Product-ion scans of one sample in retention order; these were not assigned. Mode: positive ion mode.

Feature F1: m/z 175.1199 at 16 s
85.0232[29],
94.0404[29],
102.9469[54],
110.0780[29],
116.0691[49],
118.9224[48],
120.9547[38],
121.9527[43],
130.0984[79],
130.9480[29],
131.0992[30],
136.9322[51],
138.0007[28],
156.9729[100]

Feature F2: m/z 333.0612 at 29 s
140.0009[50],
158.0121[36],
176.0242[56],
186.0096[25],
222.0272[24],
229.0502[26],
235.0391[70],
245.0223[48],
253.0485[87],
269.0417[27],
271.0603[100],
297.0402[41],
315.0499[57],
333.0621[35]

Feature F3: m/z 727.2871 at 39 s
121.0292[17],
126.0559[23],
138.0547[15],
167.0340[38],
186.0767[29],
196.0596[15],
197.0455[34],
204.0874[52],
217.1180[84],
256.0807[21],
274.0917[100],
275.0951[19],
292.1007[32],
506.2462[39]

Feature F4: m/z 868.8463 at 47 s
167.0351[23],
197.0439[12],
204.0871[17],
217.1204[25],
256.0849[11],
274.0922[100],
275.0953[13],
292.1008[32],
555.2399[35],
573.2485[23],
603.2946[17],
622.0255[14],
789.3588[20],
790.3652[15]

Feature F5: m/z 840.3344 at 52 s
167.0345[23],
186.0766[17],
196.0603[12],
197.0455[17],
204.0858[18],
217.1194[26],
274.0916[100],
275.0947[15],
292.1017[34],
480.2069[14],
498.2180[19],
516.2256[11],
732.3386[34],
733.3391[15]

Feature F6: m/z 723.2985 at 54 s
126.0565[23],
138.0542[23],
167.0346[44],
186.0765[30],
196.0612[17],
204.0867[44],
217.1203[31],
274.0924[100],
292.0989[23],
318.1647[19],
387.1848[17],
537.2365[17],
555.2404[30],
573.2499[29]

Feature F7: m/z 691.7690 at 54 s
138.0532[12],
167.0333[22],
179.0347[12],
186.0767[23],
197.0441[18],
204.0875[42],
219.1338[21],
256.0800[15],
274.0924[100],
275.0965[13],
292.1029[22],
300.1195[16],
399.1877[12],
435.2076[17]

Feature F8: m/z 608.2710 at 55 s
121.0279[40],
126.0538[37],
167.0325[56],
186.0771[42],
197.0473[44],
204.0892[55],
214.0724[32],
274.0912[100],
325.1866[39],
327.1680[32],
343.1987[33],
426.2308[32],
444.2430[59],
559.3073[39]

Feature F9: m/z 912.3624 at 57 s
167.0337[20],
186.0766[12],
197.0458[11],
204.0877[19],
217.1187[9],
256.0828[12],
274.0928[100],
275.0946[17],
292.1017[27],
293.1046[10],
603.3011[10],
660.2818[24],
876.3917[29],
877.3957[9]

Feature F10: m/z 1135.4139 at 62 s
138.0546[47],
167.0340[17],
168.0662[42],
179.0346[12],
186.0771[28],
197.0476[14],
204.0868[84],
274.0920[100],
275.0928[18],
292.1026[36],
366.1398[66],
367.1436[16],
657.2396[16],
1077.4227[14]

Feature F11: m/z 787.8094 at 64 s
167.0339[29],
179.0387[21],
186.0766[19],
197.0459[23],
204.0894[21],
215.0579[14],
256.0793[19],
274.0920[100],
275.0978[21],
292.1020[44],
314.0859[13],
399.1884[17],
516.2684[12],
605.3110[24]

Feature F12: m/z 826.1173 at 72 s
132.0766[3],
146.0591[8],
159.0929[4],
188.0707[43],
189.0737[5],
205.0976[14],
274.0909[3],
540.0035[5],
621.8787[3],
622.0276[100],
623.0323[18],
624.0466[5]

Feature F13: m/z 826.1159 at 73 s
146.0584[5],
188.0697[46],
189.0775[4],
205.0977[13],
540.0084[4],
622.0273[100],
623.0299[18],
624.0253[3]

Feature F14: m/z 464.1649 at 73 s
112.0800[12],
118.0629[18],
126.0583[12],
146.0584[19],
159.0902[16],
168.0652[17],
168.9929[13],
177.0094[14],
188.0708[100],
189.0703[12],
242.0346[15],
263.0955[12],
292.1063[15],
314.0499[12]

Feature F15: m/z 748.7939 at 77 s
121.0281[19],
138.0566[21],
167.0269[21],
179.0345[47],
197.0444[31],
201.1253[27],
204.0869[51],
238.0702[18],
274.0919[100],
316.1032[45],
318.1285[22],
399.1850[31],
417.1924[23],
506.2478[32]

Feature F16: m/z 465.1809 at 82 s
118.0672[6],
132.9408[5],
136.0354[5],
144.0839[11],
146.0589[23],
147.0673[5],
159.0930[6],
171.0754[5],
185.0229[5],
188.0711[100],
189.0744[26],
205.0950[14],
288.0552[7],
352.0992[6]

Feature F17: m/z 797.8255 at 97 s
167.0355[24],
179.0350[36],
186.0753[22],
197.0450[25],
204.0876[29],
229.1184[16],
274.0921[100],
292.1046[18],
316.1028[48],
334.1137[16],
399.1862[31],
417.1983[18],
516.2646[23],
605.3099[40]

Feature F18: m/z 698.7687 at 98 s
121.0286[27],
167.0352[45],
179.0353[19],
186.0764[32],
197.0468[35],
204.0858[23],
215.0555[20],
228.1353[18],
232.0824[18],
274.0926[100],
275.0963[21],
292.1017[26],
446.2563[19],
449.2045[18]

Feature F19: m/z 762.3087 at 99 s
167.0331[35],
179.0337[38],
186.0760[27],
189.0861[25],
196.0599[23],
197.0449[21],
201.1261[22],
204.0878[37],
229.1170[25],
256.0825[29],
274.0917[100],
292.1029[31],
316.1023[53],
534.2788[42]

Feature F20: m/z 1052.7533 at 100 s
126.0541[9],
138.0546[15],
167.0350[19],
179.0338[9],
186.0764[19],
197.0450[12],
204.0877[37],
256.0815[9],
274.0921[100],
275.0950[15],
292.1019[38],
366.1355[13],
495.1826[10],
657.2275[8]

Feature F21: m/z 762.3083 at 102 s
144.0650[23],
167.0344[45],
179.0336[67],
186.0765[26],
189.0877[33],
197.0435[25],
204.0865[37],
229.1193[23],
238.0702[25],
256.0830[24],
274.0913[100],
292.1041[28],
316.1012[63],
534.2748[33]

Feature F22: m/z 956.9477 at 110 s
126.0556[7],
167.0344[16],
179.0346[6],
186.0765[10],
197.0449[12],
204.0870[17],
214.0711[5],
215.0549[6],
215.1394[8],
256.0815[10],
274.0928[100],
275.0959[12],
292.1029[31],
751.4336[10]

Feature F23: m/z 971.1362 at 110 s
106.0651[27],
160.0434[15],
174.0559[16],
186.0775[4],
192.0488[17],
204.0858[4],
211.0736[5],
274.0929[10],
292.1023[3],
350.1162[30],
351.1214[6],
622.0287[100],
623.0292[15]

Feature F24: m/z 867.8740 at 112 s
167.0341[23],
186.0767[8],
197.0452[21],
204.0885[16],
214.0710[8],
215.0559[9],
256.0812[10],
274.0921[100],
275.0957[14],
292.1031[23],
545.2917[41],
546.2946[15],
787.4168[18],
788.4189[9]

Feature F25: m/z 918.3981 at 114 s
138.0563[14],
167.0344[17],
186.0757[15],
197.0439[14],
204.0885[15],
214.0693[11],
231.0977[12],
256.0817[16],
274.0917[100],
275.0977[15],
292.1047[39],
312.1909[11],
545.2917[43],
888.4623[25]

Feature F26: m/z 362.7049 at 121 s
119.0557[12],
120.0823[27],
129.1017[19],
130.0882[15],
136.0753[100],
137.0639[11],
186.1257[13],
204.1368[29],
215.0810[12],
217.1339[21],
223.1169[12],
227.1224[15],
234.0951[35],
351.2032[16]

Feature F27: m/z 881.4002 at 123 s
160.0430[100],
161.0482[8],
191.0822[18],
213.1241[18],
326.2070[8],
350.1155[12],
460.2530[14],
461.2562[12],
462.2632[20],
463.2779[9],
478.2592[30],
479.2656[10],
576.3489[17],
577.3446[11]

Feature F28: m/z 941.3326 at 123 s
160.0430[100],
161.0465[7],
191.0806[12],
337.2476[5],
350.1171[42],
351.1223[7],
460.2479[7],
462.2635[33],
463.2689[7],
478.2607[12],
479.2628[3],
480.2749[13],
498.2871[7],
499.2920[3]

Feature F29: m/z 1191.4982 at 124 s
337.2525[11],
462.2670[100],
463.2693[33],
464.2660[9],
480.2767[63],
481.2804[19],
498.2873[61],
499.2909[18],
516.2967[13],
1013.5771[12],
1014.5770[7],
1031.5863[14],
1032.5902[7],
1111.5408[9]

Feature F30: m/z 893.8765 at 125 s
319.2420[5],
337.2516[20],
338.2562[6],
462.2670[100],
463.2701[31],
464.2661[8],
478.2620[3],
480.2752[40],
481.2792[11],
482.2766[3],
498.2865[21],
499.2917[7],
516.2977[4]

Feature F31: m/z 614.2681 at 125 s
126.0219[8],
208.0639[9],
209.1321[4],
213.1642[5],
227.1426[7],
319.2412[11],
337.2521[42],
338.2543[10],
462.2665[100],
463.2690[33],
464.2668[7],
480.2755[15],
481.2790[4],
498.2871[5]

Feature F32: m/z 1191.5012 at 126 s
337.2516[13],
462.2673[100],
463.2697[30],
464.2673[8],
480.2772[81],
481.2804[20],
498.2878[62],
499.2891[20],
500.2866[6],
516.2973[14],
1013.5752[11],
1031.5887[11],
1032.5911[7],
1111.5410[8]

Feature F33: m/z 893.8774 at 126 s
126.0210[8],
208.0612[7],
234.1493[9],
319.2430[10],
337.2510[28],
338.2532[8],
462.2650[100],
463.2678[25],
464.2684[10],
476.2480[7],
480.2751[50],
481.2787[11],
498.2879[26],
499.2943[9]

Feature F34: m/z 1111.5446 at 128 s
126.0210[7],
319.2454[7],
337.2520[11],
462.2654[88],
463.2690[30],
464.2709[9],
480.2763[100],
481.2793[26],
482.2776[6],
498.2872[38],
499.2918[11],
516.3003[12],
673.2443[14],
1031.5924[6]

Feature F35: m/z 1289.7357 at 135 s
337.2515[13],
462.2671[100],
463.2706[29],
464.2663[10],
480.2769[72],
481.2800[24],
482.2761[6],
498.2871[64],
499.2915[18],
516.2969[36],
517.2996[9],
1031.5859[30],
1032.5896[22],
1033.5908[9]

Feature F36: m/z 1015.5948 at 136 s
337.2514[17],
338.2528[5],
462.1793[3],
462.2663[100],
463.2687[40],
464.2693[11],
478.2645[4],
480.2757[42],
481.2778[16],
482.2782[5],
498.2870[18],
499.2909[4],
516.2993[7],
517.3046[4]

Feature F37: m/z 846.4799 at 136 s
209.1358[8],
227.1439[9],
267.1770[13],
285.1821[8],
319.2425[8],
331.1917[12],
337.2523[35],
462.2663[100],
463.2693[43],
464.2766[22],
480.2745[43],
481.2818[11],
498.2849[14],
559.2971[7]

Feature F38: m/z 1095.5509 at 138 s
337.2534[25],
338.2558[8],
462.2675[100],
463.2699[26],
464.2769[24],
480.2766[51],
481.2790[17],
482.2915[13],
498.2859[36],
499.2896[8],
504.2706[7],
505.2826[7],
516.2941[23],
1015.5811[8]

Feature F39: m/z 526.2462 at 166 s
95.0848[8],
123.1160[9],
126.0215[13],
145.0995[7],
151.0745[10],
154.0608[7],
181.0859[9],
182.0606[10],
191.0690[10],
195.1022[12],
197.0812[100],
198.0852[14],
231.1012[11],
237.1118[10]

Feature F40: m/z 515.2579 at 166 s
108.0440[6],
179.0719[9],
188.1098[7],
217.0317[8],
253.2055[6],
270.0800[6],
271.0788[7],
298.1111[100],
299.1125[28],
300.1115[12],
321.1824[9],
436.3210[9],
499.2243[19],
500.2283[11]

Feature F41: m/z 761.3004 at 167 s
184.0738[59],
185.0753[5],
241.1353[3],
299.1389[100],
300.1417[23],
475.1706[41],
476.1731[11]

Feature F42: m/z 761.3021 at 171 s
184.0737[32],
241.1341[8],
299.1392[100],
300.1418[21],
457.1587[4],
475.1713[73],
476.1731[20],
477.1760[3]

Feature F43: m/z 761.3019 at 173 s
184.0737[100],
185.0773[8],
241.1334[5],
299.1393[28],
300.1417[8],
301.1555[3],
457.1645[5],
475.1709[32],
476.1761[11]

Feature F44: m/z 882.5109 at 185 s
104.0514[3],
104.1068[28],
105.1090[7],
184.0745[53],
185.0779[6],
258.1102[4],
318.2944[9],
370.2880[9],
437.1925[7],
438.1975[4],
450.2902[13],
467.4016[3],
468.3072[100],
469.3120[30]

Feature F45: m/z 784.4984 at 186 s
85.0275[16],
86.0988[10],
146.9852[7],
183.1210[5],
184.0739[73],
185.0758[7],
186.0774[6],
311.2260[5],
318.2957[5],
370.2955[100],
371.2991[34],
372.2939[5],
437.1950[10],
438.1968[6]

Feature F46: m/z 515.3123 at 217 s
104.1070[37],
146.9821[30],
313.2737[27],
415.2208[3],
459.2476[100],
460.2505[11],
478.3284[5]

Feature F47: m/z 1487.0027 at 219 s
104.1071[9],
184.0740[9],
478.3293[3],
496.3399[100],
497.3436[23],
498.3459[5],
599.4380[3],
991.6714[48],
992.6741[25],
993.6752[7]

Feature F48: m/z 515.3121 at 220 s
86.0972[3],
104.1072[39],
146.9822[21],
184.0732[4],
313.2733[31],
314.2770[5],
415.2220[4],
459.2480[100],
460.2510[13],
478.3300[6]

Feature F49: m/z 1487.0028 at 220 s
104.1067[20],
184.0741[16],
478.3268[3],
496.3383[100],
497.3414[31],
498.3460[7],
510.3449[3],
518.3215[8],
599.4299[3],
991.6716[35],
992.6703[23],
993.6738[7],
1013.6451[4]

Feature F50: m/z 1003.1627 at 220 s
104.1068[47],
184.0744[38],
185.0757[8],
258.1058[7],
459.2485[21],
461.2578[7],
478.3290[12],
496.3385[100],
497.3400[36],
498.3456[8],
518.3199[67],
519.3275[20],
991.6627[10],
992.6737[9]

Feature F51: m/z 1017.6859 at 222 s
104.1069[11],
184.0742[100],
185.0768[4],
459.2511[4],
478.3297[4],
496.3392[49],
497.3432[11],
518.3206[7],
519.3242[3],
522.3546[34],
523.3570[11],
1017.6864[10]

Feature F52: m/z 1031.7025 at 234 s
104.1070[22],
184.0746[54],
485.2636[4],
492.3428[4],
504.3462[6],
505.3499[4],
510.3561[100],
511.3550[16],
512.3608[6],
522.3551[83],
523.3576[25],
532.3370[4],
544.3364[9],
1031.6996[24]

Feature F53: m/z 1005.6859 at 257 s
104.1064[8],
121.0328[4],
184.0746[57],
185.0762[4],
506.3592[9],
507.3638[5],
522.3563[5],
524.3698[100],
525.3727[21],
526.2782[6],
526.3743[9],
527.3762[5],
546.3466[5],
780.5416[5]

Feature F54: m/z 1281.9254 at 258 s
104.1080[8],
184.0739[100],
185.0759[7],
524.3690[30],
525.3726[10],
526.3691[5],
546.3513[10],
547.3618[5],
754.5153[5],
758.5663[22],
759.5734[6],
760.5819[7],
761.5464[4],
1281.9375[13]

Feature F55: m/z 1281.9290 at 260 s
104.1083[7],
184.0737[100],
185.0778[11],
198.0898[3],
506.3581[5],
524.3699[29],
525.3695[7],
538.3938[4],
546.3543[8],
758.5692[27],
759.5728[12],
760.5743[6],
761.5803[3],
1281.9302[13]

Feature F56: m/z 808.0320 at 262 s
104.1072[39],
146.9835[7],
184.0740[100],
185.0783[6],
341.3020[6],
342.3089[4],
443.2563[3],
487.2784[70],
488.2838[16],
489.2853[3],
524.3689[3],
546.3520[65],
547.3530[15]

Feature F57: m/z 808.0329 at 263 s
104.1067[21],
105.1098[5],
146.9831[6],
184.0739[100],
185.0770[6],
487.2771[43],
488.2859[12],
489.2841[5],
546.3512[43],
547.3564[19],
548.3586[4]

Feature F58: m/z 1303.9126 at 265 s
104.1081[30],
184.0734[33],
487.2789[23],
524.3769[17],
546.3514[100],
547.3564[27],
575.5096[15],
597.4889[14],
598.4843[13],
721.4836[12],
780.5485[69],
781.5522[24],
782.5574[19],
1303.9188[23]

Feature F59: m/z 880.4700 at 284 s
104.1074[17],
203.8751[8],
207.0810[7],
268.0099[7],
284.0115[8],
285.0069[12],
287.0288[8],
303.9771[10],
305.9797[100],
306.9820[8],
307.9950[10],
780.5450[8],
781.5534[7],
880.4742[24]

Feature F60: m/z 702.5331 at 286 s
89.0599[8],
104.1102[8],
124.1215[7],
125.0025[7],
133.0530[7],
133.0880[16],
140.0690[13],
184.0739[100],
186.0836[7],
193.1968[7],
221.1332[9],
422.0510[6],
437.2194[11],
503.3122[9]

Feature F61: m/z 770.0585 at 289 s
121.1007[4],
146.9823[12],
147.9831[4],
184.0743[100],
185.0795[12],
597.4792[4],
721.4706[7],
758.5639[5]

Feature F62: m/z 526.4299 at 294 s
89.0592[6],
104.1059[16],
133.0857[24],
177.1189[9],
184.0742[100],
185.0740[12],
227.0163[6],
237.1850[6],
258.1098[7],
268.3047[6],
300.2692[7],
328.1978[6],
341.2942[6],
524.3731[11]

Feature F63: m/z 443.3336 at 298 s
121.1030[6],
125.0574[6],
151.0811[6],
165.0928[7],
181.0172[6],
185.1369[6],
188.1103[6],
202.0821[6],
205.1311[6],
217.0383[8],
224.1542[8],
338.2156[7],
362.2835[7],
443.3325[100]

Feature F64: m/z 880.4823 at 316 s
146.9558[7],
184.0730[19],
246.9065[10],
268.0009[10],
269.9988[8],
284.0000[15],
284.9961[9],
305.9792[100],
306.9812[9],
457.2387[8],
577.5388[8],
605.5419[9],
719.4486[8],
880.4714[28]

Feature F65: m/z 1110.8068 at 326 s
146.9820[72],
577.5134[15],
597.4841[19],
598.4904[16],
599.5011[35],
721.4789[19],
722.4816[16],
723.4931[38],
724.4904[19],
780.5525[79],
781.5560[23],
782.5664[100],
783.5649[42],
784.5672[18]

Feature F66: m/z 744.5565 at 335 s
146.9810[8],
149.1341[3],
164.9935[3],
184.0739[100],
185.0760[11],
186.0768[5],
559.4587[4],
603.5289[13],
604.5393[6],
605.5428[4]

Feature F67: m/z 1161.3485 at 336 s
86.0977[18],
146.9810[94],
184.0743[69],
577.5093[18],
597.4810[30],
598.4974[17],
721.4755[40],
723.4927[16],
758.5733[21],
780.5524[100],
781.5568[48],
782.5688[75],
783.5598[22],
828.5420[15]

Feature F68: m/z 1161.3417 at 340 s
86.0959[16],
146.9825[74],
184.0736[60],
577.5179[16],
597.4866[23],
721.4794[42],
722.4798[20],
723.4924[26],
724.4956[18],
780.5481[100],
781.5500[52],
782.5603[77],
783.5675[17],
806.5725[17]

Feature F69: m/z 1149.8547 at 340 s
146.9840[21],
184.0737[100],
185.0766[8],
597.4869[10],
599.4985[17],
721.4678[9],
722.4763[8],
758.5641[17],
759.5680[12],
760.5807[9],
780.5518[27],
781.5588[18],
782.5722[17],
783.5682[8]

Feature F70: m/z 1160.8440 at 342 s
146.9825[27],
184.0736[66],
198.0869[13],
597.4824[25],
598.4849[16],
599.4951[13],
600.5054[10],
721.4783[27],
723.4991[11],
724.4888[17],
780.5513[100],
781.5520[44],
782.5630[86],
783.5727[39]

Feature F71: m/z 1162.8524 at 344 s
86.0959[20],
146.9809[45],
184.0741[77],
577.5142[17],
597.4805[30],
598.4899[25],
599.4942[27],
721.4815[31],
723.4929[21],
758.5677[19],
780.5496[94],
781.5557[100],
782.5653[86],
783.5665[36]

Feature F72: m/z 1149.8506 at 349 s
146.9809[11],
184.0746[100],
597.4853[7],
722.4838[7],
723.4966[10],
724.4934[6],
758.5688[12],
759.5714[9],
760.5795[8],
761.5879[8],
780.5499[21],
781.5596[10],
782.5652[19],
783.5760[8]

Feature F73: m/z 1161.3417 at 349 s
146.9818[70],
184.0730[74],
575.5092[16],
577.5154[15],
597.4838[21],
599.4977[32],
721.4756[32],
722.4778[15],
723.4893[35],
780.5501[100],
781.5529[63],
782.5656[84],
783.5663[37],
784.5717[15]

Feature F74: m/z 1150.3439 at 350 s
146.9816[15],
184.0745[100],
185.0776[8],
599.5034[6],
721.4716[9],
722.4776[7],
723.4994[8],
756.5497[7],
758.5684[14],
760.5829[14],
780.5482[20],
781.5523[10],
782.5638[23],
783.5634[10]

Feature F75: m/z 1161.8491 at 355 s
146.9830[52],
184.0742[96],
577.5168[13],
597.4850[30],
599.4968[28],
600.5060[13],
721.4774[31],
722.4809[25],
723.4872[49],
780.5505[100],
781.5536[46],
782.5650[87],
783.5698[53],
784.5839[14]

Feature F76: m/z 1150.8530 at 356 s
146.9821[14],
184.0738[100],
185.0792[10],
198.0859[6],
721.4808[12],
723.4902[13],
758.5621[18],
759.5588[6],
760.5858[13],
761.5863[6],
780.5507[20],
781.5539[15],
782.5623[15],
783.5648[10]

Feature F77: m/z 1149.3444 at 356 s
146.9820[14],
184.0744[100],
185.0756[6],
597.4810[6],
721.4709[8],
723.4932[10],
758.5682[15],
759.5804[6],
760.5881[7],
761.5834[10],
780.5477[16],
781.5517[9],
782.5607[25],
783.5693[12]

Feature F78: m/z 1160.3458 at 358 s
86.0973[15],
146.9817[52],
184.0729[72],
597.4863[24],
599.5031[25],
721.4781[30],
722.4823[29],
723.4865[35],
724.4943[21],
780.5519[100],
781.5548[44],
782.5630[86],
783.5644[41],
784.5794[20]

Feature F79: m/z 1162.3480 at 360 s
146.9835[44],
184.0733[100],
185.0813[13],
597.4807[24],
599.4956[27],
721.4742[35],
722.4824[24],
723.4871[27],
724.5006[23],
780.5455[68],
781.5509[46],
782.5652[87],
783.5670[45],
784.5688[18]

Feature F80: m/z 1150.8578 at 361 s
146.9821[11],
184.0734[100],
185.0760[8],
577.5361[7],
597.4850[6],
599.5044[6],
721.4849[8],
723.4937[7],
758.5659[12],
760.5807[7],
780.5466[27],
781.5497[13],
782.5623[23],
783.5759[11]

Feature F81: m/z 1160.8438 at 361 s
146.9839[52],
164.9941[12],
184.0741[100],
185.0764[17],
597.4851[21],
599.4946[11],
721.4738[29],
723.4895[15],
724.4896[24],
758.5556[18],
780.5435[61],
781.5541[44],
782.5633[79],
783.5690[28]

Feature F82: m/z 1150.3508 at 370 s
146.9810[13],
184.0729[100],
185.0756[7],
198.0909[8],
597.4758[9],
721.4763[9],
722.4876[10],
723.5035[6],
758.5703[10],
761.5962[9],
780.5471[18],
781.5408[14],
782.5663[20],
784.5546[7]

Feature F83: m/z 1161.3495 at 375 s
146.9820[43],
184.0739[100],
597.4962[11],
598.4922[9],
599.4963[9],
721.4731[25],
723.4906[21],
780.5511[47],
781.5556[10],
782.5600[46],
783.5699[25],
784.5833[12],
785.5811[9],
806.5527[18]

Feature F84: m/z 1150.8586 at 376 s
146.9827[18],
184.0743[100],
185.0800[8],
599.5021[5],
721.4787[6],
724.4928[8],
754.5303[9],
758.5781[10],
759.5638[12],
760.5875[12],
780.5520[15],
781.5507[6],
782.5656[32],
783.5739[15]

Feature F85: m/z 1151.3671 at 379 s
86.0946[6],
146.9816[11],
184.0746[100],
185.0750[11],
599.5051[11],
723.4871[11],
754.5388[7],
758.5707[7],
760.5936[16],
780.5511[24],
781.5394[8],
782.5682[28],
783.5622[16],
784.5753[15]

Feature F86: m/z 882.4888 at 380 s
104.1074[5],
184.0717[7],
227.0616[5],
290.0023[5],
305.9804[100],
306.9793[18],
307.9898[7],
333.1953[5],
362.2117[7],
578.5273[7],
600.1971[5],
780.5491[6],
880.4842[6],
882.4809[13]

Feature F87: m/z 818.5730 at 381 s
127.1448[5],
146.9794[13],
184.0284[7],
184.0744[100],
185.0780[16],
327.2895[6],
539.7869[5],
635.5105[7],
655.6577[5],
756.4402[5],
756.4965[10],
782.5582[5],
816.5742[8],
816.6288[7]

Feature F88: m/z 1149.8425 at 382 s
146.9845[9],
149.1318[9],
184.0737[100],
185.0769[11],
597.4836[7],
599.5019[12],
721.4789[10],
723.4824[10],
758.5685[9],
760.5824[22],
761.5825[13],
780.5453[18],
782.5670[22],
783.5650[9]

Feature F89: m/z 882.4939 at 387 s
86.0988[7],
104.1009[6],
123.1120[8],
246.9073[8],
284.0046[9],
303.9873[8],
305.9796[100],
306.9833[16],
564.2549[7],
601.6956[6],
782.5439[8],
782.6075[6],
880.4869[9],
882.4893[18]

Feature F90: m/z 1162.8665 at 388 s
146.9830[23],
184.0744[100],
185.0749[12],
599.4990[14],
601.5165[9],
723.5052[16],
724.4915[18],
747.4968[11],
760.5897[20],
780.5510[26],
782.5668[40],
783.5686[31],
784.5807[13],
806.5693[11]

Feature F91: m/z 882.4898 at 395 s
86.0988[5],
105.1083[5],
187.1501[6],
294.1814[6],
303.9848[6],
305.9055[7],
305.9814[100],
306.9836[11],
307.9857[5],
402.2314[6],
418.8053[6],
880.0583[6],
880.4751[15],
882.4827[10]

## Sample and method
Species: Mus musculus
Instrument: impact
Study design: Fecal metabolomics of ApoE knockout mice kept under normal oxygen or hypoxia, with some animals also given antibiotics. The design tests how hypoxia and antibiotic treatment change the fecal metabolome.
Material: feces
Genotype: ApoE knockout
Data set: ApoE-Knockout Mice Hypoxia Antibiotics
